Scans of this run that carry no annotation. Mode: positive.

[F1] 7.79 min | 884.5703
89.0604	2
133.0843	2
177.1108	1
221.1376	2
223.1585	1
243.1551	1
341.3436	1
385.3674	1
397.3286	1
441.3469	1
851.5573	2
852.0602	2
852.5554	1
880.6072	3
881.6207	3
882.0944	11
882.5933	18
884.5680	100

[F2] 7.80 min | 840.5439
89.0597	2
117.0935	1
133.0849	3
177.1100	2
199.1261	1
221.1388	1
265.1671	1
341.3416	1
385.3671	1
397.3303	2
807.5395	1
808.0456	1
836.5256	1
836.5852	1
837.5641	2
838.0648	14
838.5626	25
840.5423	100

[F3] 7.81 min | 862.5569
89.0606	2
117.0924	2
133.0855	2
144.0790	1
166.0908	1
177.1129	2
188.1045	1
221.1403	1
265.1649	1
397.3287	1
441.3568	1
829.5455	1
830.0500	1
859.5582	1
859.6102	1
860.0742	11
860.5781	19
862.5548	100

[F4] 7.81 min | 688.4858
81.0320	23
117.0911	57
157.1027	32
157.1239	24
175.1331	40
186.1238	100
215.1442	93
233.1741	24
244.1658	67
273.1877	57
302.2075	25
331.2256	21
389.2520	36
447.2950	36
505.3336	35
563.3781	31
621.4200	27
679.4579	23

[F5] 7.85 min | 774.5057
87.0444	1
89.0604	4
117.0915	3
133.0852	4
166.1274	1
175.1335	1
177.1121	2
199.1248	1
204.1537	1
221.1411	3
233.1748	1
265.1633	1
764.0095	1
764.5141	1
771.5260	1
772.0251	11
772.5251	30
774.5024	100

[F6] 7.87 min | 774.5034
89.0601	3
117.0908	1
133.0869	3
175.1327	1
177.1124	2
199.1244	1
221.1398	1
233.1735	1
291.2153	1
341.3407	1
741.5019	1
742.0058	1
763.5074	1
764.0167	1
771.5131	1
772.0225	13
772.5236	31
774.5023	100

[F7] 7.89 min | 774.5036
89.0599	2
117.0913	1
133.0856	2
144.0762	1
175.1342	1
177.1133	3
233.1729	1
243.1523	1
265.1653	1
741.5062	1
741.9990	2
742.5018	1
763.5200	1
764.0168	1
771.5168	1
772.0229	12
772.5245	34
774.5025	100

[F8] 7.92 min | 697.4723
89.0595	51
117.0900	23
133.0851	56
144.0778	22
166.0914	33
177.1130	24
188.1027	22
210.1166	25
232.1290	25
254.1441	20
336.2584	19
358.2704	22
693.4510	19
693.9423	100
694.4415	69
694.9437	49
695.4431	21
697.4722	44

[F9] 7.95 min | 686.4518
87.0449	1
89.0599	3
117.0902	1
133.0868	4
144.0771	1
177.1125	3
185.1181	1
199.1248	1
221.1369	1
243.1529	1
265.1669	1
653.4444	1
653.9475	1
675.4579	2
675.9625	2
683.9713	9
684.4703	9
686.4501	100

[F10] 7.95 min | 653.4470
89.0596	61
133.0872	82
144.0784	18
166.0903	25
177.1121	51
188.1043	32
210.1167	38
232.1270	30
254.1412	39
336.2562	23
385.3670	19
421.2392	20
527.3058	17
649.9172	100
650.4154	80
650.9154	43
651.4321	37
653.4545	35

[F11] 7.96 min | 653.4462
89.0602	100
133.0854	72
166.0891	27
177.1130	34
188.1030	45
210.1160	37
221.1392	25
232.1334	22
254.1423	29
276.1553	22
298.1677	22
336.2562	29
377.2133	23
649.9162	92
650.4127	92
650.9143	63
651.4397	29
653.4485	44

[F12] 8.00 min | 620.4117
89.0599	4
133.0865	4
155.1000	1
177.1122	3
199.1263	1
210.1163	1
221.1398	2
243.1517	1
475.9967	1
477.9849	1
483.2760	1
540.0064	2
558.0158	1
609.4198	2
609.9282	1
617.9341	6
618.4351	4
620.4106	100

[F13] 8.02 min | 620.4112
89.0593	3
133.0865	3
155.0998	1
177.1109	2
188.1022	1
199.1228	1
221.1382	2
232.1318	1
243.1543	1
265.1615	1
540.0063	2
558.0154	1
587.4047	1
609.4187	2
609.9167	1
617.9344	5
618.4342	5
620.4108	100

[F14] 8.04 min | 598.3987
89.0603	2
124.0805	1
133.0866	2
177.1115	3
188.1046	1
199.1266	1
210.1177	1
221.1371	1
232.1282	1
276.1561	1
461.2691	1
565.3931	1
587.4066	3
587.9130	2
588.4091	1
595.9203	5
596.4215	4
598.3981	100

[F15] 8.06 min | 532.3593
89.0604	5
117.0901	2
124.0803	1
133.0865	5
155.0990	2
166.0914	1
175.1348	1
177.1125	5
188.1034	1
199.1253	2
210.1165	1
221.1393	2
395.2236	1
521.3672	2
521.8715	2
529.8795	1
530.3840	1
532.3589	100

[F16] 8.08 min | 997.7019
993.7560	1
994.7551	1
995.6862	1
997.7008	100

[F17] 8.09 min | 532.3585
89.0606	4
117.0901	2
133.0860	5
146.0947	1
155.1004	1
166.0883	1
173.1517	1
177.1107	2
188.1026	2
199.1253	1
210.1154	1
221.1374	1
395.2264	1
521.3661	2
521.8691	1
529.8827	2
530.3845	1
532.3585	100

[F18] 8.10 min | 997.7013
993.7465	2
994.7527	1
997.7004	100

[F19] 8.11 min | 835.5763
115.0735	1
117.0903	1
273.1874	1
777.5706	9
778.5786	3
779.5795	1
819.5815	1
831.0677	1
831.5682	5
831.6291	1
832.0651	2
832.5682	1
832.6285	1
833.5372	1
833.5832	1
835.5758	100

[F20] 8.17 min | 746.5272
99.0813	26
117.0907	69
175.1331	43
186.1247	80
215.1464	81
233.1748	38
244.1654	100
273.1869	65
302.2074	38
331.2263	32
389.2516	53
447.2928	65
505.3348	52
563.3764	62
621.4176	39
679.4606	50
689.5177	53
737.5030	38

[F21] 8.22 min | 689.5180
687.5018	1
689.5181	100

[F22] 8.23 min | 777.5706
773.6224	1
777.5706	100

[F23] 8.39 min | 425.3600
95.0865	1
123.1156	1
175.1117	1
411.3629	2
423.3362	1
423.3584	1
425.3605	100

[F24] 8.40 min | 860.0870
99.0806	2
108.0872	2
115.0766	2
117.0914	4
175.1337	2
233.1734	2
411.3593	1
425.3723	2
429.3736	42
430.3755	14
431.3827	2
505.3342	3
856.5953	2
857.1017	6
857.6026	6
858.1111	4
858.5787	18
860.0872	100

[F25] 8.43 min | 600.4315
81.0317	59
99.0814	22
108.0853	27
115.1120	56
117.0916	48
166.1304	17
173.1521	84
175.1337	39
185.1351	71
214.1566	100
231.1955	34
233.1742	34
243.1776	30
371.2448	20
423.3617	23
427.3024	21
543.3898	16
598.3979	20

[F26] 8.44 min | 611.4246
89.0615	2
115.0749	2
117.0899	3
137.1067	1
166.1277	2
175.1333	3
214.1595	3
215.1518	1
233.1771	2
243.1760	2
389.2512	2
423.3615	3
424.3625	1
467.3764	1
609.4119	2
609.4473	2
609.7283	2
611.4246	100

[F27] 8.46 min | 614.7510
108.0857	9
115.0766	2
117.0921	3
137.1073	3
166.1285	3
175.1332	3
233.1739	3
411.3602	2
611.4235	100
611.9263	92
612.4290	48
612.9229	15
614.7448	50

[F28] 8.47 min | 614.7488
81.0321	3
87.0421	2
99.0811	4
108.0876	4
115.0710	3
117.0929	6
137.1060	5
166.1253	3
175.1317	5
233.1735	4
244.1682	3
411.3629	3
449.2697	2
611.4236	100
611.9250	82
612.4272	42
612.9286	11
614.7428	53

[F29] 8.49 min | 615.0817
81.0304	5
99.0816	5
108.0860	7
115.0754	5
117.0898	10
166.1304	7
175.1344	4
186.1243	5
389.2581	4
423.3610	5
449.2683	5
611.4212	49
611.9266	74
612.4280	33
612.9275	15
613.4208	6
613.4673	5
615.0784	100

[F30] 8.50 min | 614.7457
81.0331	4
87.0441	4
108.0860	9
115.0765	5
117.0933	6
137.1080	5
157.1253	4
175.1343	4
205.1974	4
423.3634	21
424.3615	19
425.3781	4
563.3669	4
611.4247	48
611.9274	63
612.4258	22
612.9230	6
614.7426	100

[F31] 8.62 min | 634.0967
81.0328	3
99.0815	4
108.0843	7
117.0898	11
137.1057	5
157.1205	4
166.1272	4
175.1350	10
186.1240	3
195.8052	5
215.1495	7
233.1733	9
244.1645	5
505.3347	3
563.3756	3
621.4136	5
632.4100	4
634.0928	100

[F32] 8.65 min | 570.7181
108.0859	18
117.0914	10
137.1059	5
157.1245	4
166.1272	6
175.1297	7
186.1245	4
195.1485	3
195.8038	3
215.1494	7
233.1732	5
389.2541	4
411.3604	3
447.2905	4
503.3282	2
505.3331	3
549.3546	3
570.7170	100

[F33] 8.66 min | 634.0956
99.0827	3
101.0944	2
103.0745	2
108.0852	5
117.0915	11
157.1230	2
166.1323	3
175.1315	6
186.1231	3
214.1480	2
215.1475	2
233.1729	3
291.2166	2
387.2393	2
391.2316	2
563.3852	3
631.4442	4
634.0909	100

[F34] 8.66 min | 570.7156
108.0868	5
117.0927	6
157.1023	3
166.1286	3
175.1322	3
186.1252	3
195.1476	2
206.1368	3
215.1467	3
224.1684	2
233.1686	3
244.1609	3
389.2500	2
411.3565	2
447.2977	4
505.3303	2
563.3757	3
570.7175	100

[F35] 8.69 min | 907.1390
99.0804	76
115.0752	78
117.0913	77
157.1215	55
186.1231	90
233.1752	60
273.1865	69
302.2060	71
389.2545	55
447.2931	77
563.3799	60
621.4183	100
651.4280	71
679.4525	65
709.4694	66
825.5522	73
903.1133	67
903.6119	71

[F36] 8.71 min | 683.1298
81.0306	4
89.0614	4
99.0807	4
108.0870	7
117.0911	6
137.1082	4
157.1191	3
166.1302	4
175.1367	8
195.1511	3
233.1770	4
235.1641	3
387.2342	4
621.4218	5
679.4667	5
681.1362	4
681.4525	4
683.1237	100

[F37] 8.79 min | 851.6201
87.0435	31
99.0789	32
101.0972	22
108.0853	32
115.0743	32
117.0917	56
137.1082	27
157.1234	25
166.1258	31
175.1335	100
204.1544	36
233.1755	94
234.1796	19
262.1972	28
291.2166	42
291.7157	19
320.2370	19
367.2695	23

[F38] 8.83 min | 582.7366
81.0310	51
99.0799	39
115.0759	38
117.0900	100
175.1320	56
186.1244	58
228.8182	36
233.1742	50
247.8304	52
248.1648	36
267.1744	36
273.1895	46
302.2058	44
380.2478	43
389.2547	42
409.2656	49
438.2871	48
447.2921	58

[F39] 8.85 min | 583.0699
81.0313	62
117.0920	71
175.1339	65
186.1260	59
215.1492	71
228.8167	52
233.1771	58
244.1671	50
247.8305	78
273.1852	59
380.2474	62
389.2517	63
409.2625	45
409.7662	45
438.2849	54
438.7870	56
447.2965	100
467.8123	50

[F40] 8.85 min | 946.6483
117.0927	1
166.1316	1
175.1339	4
233.1735	1
262.1953	2
447.2901	1
541.3871	1
723.4817	1
858.5891	2
859.0760	2
859.5739	1
873.6013	3
874.0981	3
874.6124	1
943.6553	2
944.1774	4
944.6722	3
946.6482	100

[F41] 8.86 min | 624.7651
87.0440	3
99.0803	2
108.0862	6
117.0916	5
137.1059	3
175.1338	3
245.9367	2
289.9426	2
331.9522	2
393.9737	2
475.9958	2
477.9897	3
540.0035	7
558.0153	2
622.0285	100
623.0314	18

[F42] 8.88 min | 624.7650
108.0856	5
117.0920	4
137.1076	2
175.1327	2
245.9376	2
287.9441	3
289.9424	4
393.9698	3
413.9755	2
447.2949	2
455.9898	3
475.9906	3
477.9887	4
540.0050	8
558.0121	3
622.0289	100
623.0298	17
624.7563	25

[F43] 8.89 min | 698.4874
87.0437	3
99.0810	4
108.0864	5
115.0754	3
117.0911	4
166.1279	3
175.1358	6
214.1566	3
233.1750	4
351.2271	3
453.2916	3
503.3192	3
504.3234	3
638.7632	4
639.0949	4
639.4353	5
696.7894	6
698.4867	100

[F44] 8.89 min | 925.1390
99.0820	3
108.0838	1
115.0731	1
117.0933	3
157.1232	1
159.1406	1
175.1333	4
233.1755	3
262.2004	1
291.2115	1
302.2071	1
921.6183	1
922.0067	1
922.1583	4
922.6498	5
923.1601	5
923.6314	14
925.1382	100

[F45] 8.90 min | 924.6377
87.0447	1
108.0867	1
115.0745	2
117.0925	3
166.1270	1
175.1321	1
204.1550	1
233.1761	2
273.1832	1
291.2152	1
331.2135	1
389.2476	1
563.3723	1
621.4210	1
921.6425	1
922.1546	3
922.6534	4
924.6348	100

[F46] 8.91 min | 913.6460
99.0805	53
117.0916	72
157.1216	38
175.1322	50
186.1239	49
233.1746	55
244.1620	38
273.1891	43
331.2267	47
389.2536	49
447.2935	64
505.3326	71
621.4202	55
679.4619	44
737.4968	45
909.6102	62
910.1141	100
910.6158	60

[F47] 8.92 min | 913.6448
101.0966	71
115.0760	55
117.0910	97
157.1212	59
244.1667	88
273.1877	76
302.2068	65
389.2516	65
447.2915	68
563.3743	67
621.4195	81
679.4576	71
737.5038	60
781.5311	60
909.6059	73
910.1163	100
910.6183	75
911.6201	67

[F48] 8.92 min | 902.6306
87.0454	3
99.0792	2
101.0970	3
108.0858	2
115.0748	4
117.0901	6
157.1223	3
159.1364	2
166.1264	2
175.1333	6
204.1537	2
233.1757	6
262.1939	3
291.2163	3
349.2614	3
900.1429	2
900.6409	5
902.6215	100

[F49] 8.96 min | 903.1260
99.0818	1
101.0967	1
115.0754	2
117.0906	4
157.1230	2
175.1328	3
204.1542	1
215.1491	1
233.1743	3
291.2183	1
349.2602	1
621.4203	1
899.6359	1
900.1388	6
900.6361	5
901.1509	3
901.6161	21
903.1251	100

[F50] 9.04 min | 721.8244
99.0820	9
108.0868	8
115.0759	5
117.0905	5
137.1068	7
157.1241	3
161.1211	2
166.1251	2
175.1330	11
233.1768	4
243.1634	2
267.1737	2
273.1890	3
505.3304	3
719.4774	2
719.8394	4
720.1680	4
721.8184	100

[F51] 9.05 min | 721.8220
81.0709	2
87.0436	3
99.0810	6
115.0735	3
117.0918	5
166.1280	3
175.1331	4
186.1229	3
389.2491	2
447.2974	2
505.3329	2
672.7845	2
719.1461	2
719.4855	2
719.5177	3
719.8341	3
720.1755	3
721.8186	100

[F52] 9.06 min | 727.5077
87.0458	3
115.0807	3
117.0919	4
157.1274	2
175.1344	3
195.1487	2
214.1590	2
272.1772	2
454.2845	3
599.3896	2
672.7892	9
673.1181	10
673.4534	2
673.7993	2
725.0276	4
725.4836	2
725.5305	3
727.5088	100

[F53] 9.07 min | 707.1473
87.0431	3
101.0962	4
108.0862	8
115.0743	7
115.1103	6
117.0899	21
137.1063	4
157.1195	4
166.1264	5
173.1542	8
175.1351	16
233.1750	8
291.2172	4
407.3006	4
503.3234	4
703.4741	3
705.4925	11
707.1436	100

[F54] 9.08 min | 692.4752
99.0804	6
108.0862	7
115.0746	8
117.0905	13
137.1081	7
157.1211	4
159.1211	4
159.1372	4
166.1294	8
175.1332	10
206.1424	4
208.1415	4
219.1577	5
233.1778	10
679.4648	4
689.5126	5
690.4767	7
692.4661	100

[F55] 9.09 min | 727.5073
101.0954	2
117.0902	2
137.1062	2
175.1340	3
185.1339	1
214.1580	2
215.1508	2
233.1720	2
262.2522	1
272.1946	1
291.2155	1
672.7841	3
673.1208	2
673.4563	1
725.0297	5
725.4692	1
725.5342	5
727.5070	100

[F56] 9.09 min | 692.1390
99.0818	4
101.0957	4
108.0864	18
117.0926	13
137.1048	4
172.1137	4
175.1314	11
186.1248	9
195.8035	5
233.1767	8
243.1600	4
291.2179	4
447.2871	5
563.3806	4
688.4656	9
689.5239	5
690.4872	4
692.1328	100

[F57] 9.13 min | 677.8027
81.0315	40
99.0813	52
101.0974	38
108.0864	67
115.0748	28
117.0914	99
137.1056	40
166.1275	44
175.1323	100
186.1241	58
195.1487	36
206.1401	35
233.1782	71
389.2509	32
419.2684	26
563.3727	29
674.1198	26
674.4604	26

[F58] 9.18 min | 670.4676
99.0819	35
101.0953	27
115.0742	34
117.0913	100
175.1325	57
233.1741	60
243.1543	26
247.8311	30
288.1917	30
313.2024	28
424.2722	30
445.2806	25
453.2916	32
467.3043	29
467.8139	28
667.4384	39
667.7791	55
668.1135	58

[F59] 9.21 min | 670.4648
81.0315	43
99.0808	58
101.0954	43
108.0868	45
117.0902	100
137.1081	42
175.1360	66
233.1724	44
247.8306	65
389.2514	57
395.2543	47
409.2638	46
447.2975	41
453.2924	41
667.4440	48
667.7808	63
668.1096	67
668.4423	41

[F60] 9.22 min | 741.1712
81.0295	3
99.0804	6
101.0953	4
108.0874	3
117.0887	4
157.1241	4
166.1289	4
173.1523	4
175.1329	10
195.1496	4
215.1519	5
231.1989	3
233.1759	9
737.4952	3
738.4980	5
739.1784	7
739.5088	8
741.1652	100

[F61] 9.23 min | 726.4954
99.0812	9
103.0742	6
108.0857	4
115.0736	8
117.0911	5
137.1098	6
147.1012	4
157.1208	5
166.1294	4
175.1348	11
233.1779	8
677.4540	10
709.4740	5
722.4869	4
722.8133	5
723.4778	5
724.4950	7
726.4895	100

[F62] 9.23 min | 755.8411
87.0437	3
115.0784	4
117.0926	4
157.1215	4
175.1296	9
177.1125	4
213.1113	4
224.1718	4
389.2475	3
391.2324	3
445.2741	3
697.1428	5
753.0225	4
753.5021	4
753.8566	5
754.0538	9
754.1946	6
755.8401	100

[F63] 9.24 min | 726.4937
87.0455	3
101.0979	3
108.0804	3
115.0784	3
117.0905	7
137.1090	3
157.1254	4
191.1275	3
215.1458	5
233.1756	5
389.2523	3
407.3009	3
677.4648	4
722.4807	4
722.8195	5
724.5176	4
724.8325	4
726.4897	100

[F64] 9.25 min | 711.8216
87.0445	8
99.0803	5
108.0867	5
115.0743	6
117.0927	8
133.0843	4
166.1270	10
175.1333	6
186.1241	7
195.1482	5
215.1454	5
233.1736	5
295.2126	4
389.2339	4
662.7869	7
708.1369	4
709.5049	7
711.8155	100

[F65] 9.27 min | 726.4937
99.0808	6
108.0856	5
115.0733	5
117.0898	10
157.1236	3
175.1326	10
233.1727	7
266.1737	3
291.2129	3
360.7494	3
521.3284	3
563.3982	3
621.4109	3
722.9857	3
723.4880	3
724.5038	3
724.8303	5
726.4891	100

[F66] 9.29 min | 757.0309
99.0807	2
101.0973	2
115.0769	2
117.0916	4
133.0864	1
137.1065	2
173.1538	1
175.1352	3
186.1316	1
697.8075	2
754.0504	4
754.4927	3
754.5524	3
754.8478	3
755.0571	3
755.1699	3
755.5068	46
757.0293	100

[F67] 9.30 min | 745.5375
99.0812	18
115.0765	12
115.1114	30
117.0926	29
173.1553	44
175.1325	21
185.1355	27
214.1551	54
231.1972	20
233.1718	13
243.1802	28
272.1975	25
272.6983	12
301.2196	15
741.5004	100
741.8343	81
742.1714	53
743.5253	10

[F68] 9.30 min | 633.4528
99.0793	39
108.0860	100
117.0914	91
137.1090	35
157.1193	31
166.1284	32
175.1327	32
195.1466	33
195.8062	24
215.1493	73
233.1742	35
244.1676	24
291.2143	32
505.3335	27
561.3664	33
629.7599	67
630.0932	49
631.1707	31

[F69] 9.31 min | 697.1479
87.0447	6
99.0770	5
101.0786	5
108.0884	7
117.0922	5
118.0943	5
137.1071	7
157.1205	6
175.1313	10
195.8053	6
215.1473	7
233.1749	5
313.2013	6
389.2585	6
607.4082	5
679.4566	4
693.4667	9
697.1378	100

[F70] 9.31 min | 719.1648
99.0814	24
108.0860	21
115.0751	29
117.0925	40
157.1216	29
175.1336	41
447.2916	27
468.2991	21
497.3203	21
505.3331	22
662.7874	100
663.1199	85
663.4512	48
663.7938	30
679.4625	34
716.1379	23
716.4710	33
716.8027	25

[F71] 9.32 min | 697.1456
87.0428	5
99.0805	4
108.0858	8
115.0781	7
117.0917	15
137.1083	7
157.1238	4
175.1342	7
195.1471	4
233.1734	4
244.1662	4
273.1915	4
505.3371	4
579.3691	3
621.4115	4
693.4650	4
695.4872	7
697.1402	100

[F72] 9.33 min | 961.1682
101.0945	1
115.0761	2
117.0911	3
175.1336	2
233.1778	2
262.1890	1
389.2523	2
447.2982	1
505.3487	1
563.3698	1
621.4054	1
957.1910	1
958.1864	3
958.6882	4
959.1686	2
959.2300	1
959.6570	21
961.1652	100

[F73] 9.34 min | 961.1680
99.0814	2
101.0979	2
115.0753	1
117.0903	2
175.1326	2
262.1978	1
389.2905	1
447.2924	1
505.3401	1
621.4105	1
737.5009	1
853.5928	1
957.6869	1
958.1899	3
958.6579	2
959.1918	2
959.6576	21
961.1677	100

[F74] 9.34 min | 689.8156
99.0821	43
117.0929	100
166.1311	36
175.1346	53
233.1760	54
247.8285	35
313.1945	41
395.2503	36
431.2775	37
438.2901	34
447.3026	37
489.8333	34
563.3807	37
686.7913	94
687.1200	89
687.4681	68
687.7910	36
688.1372	34
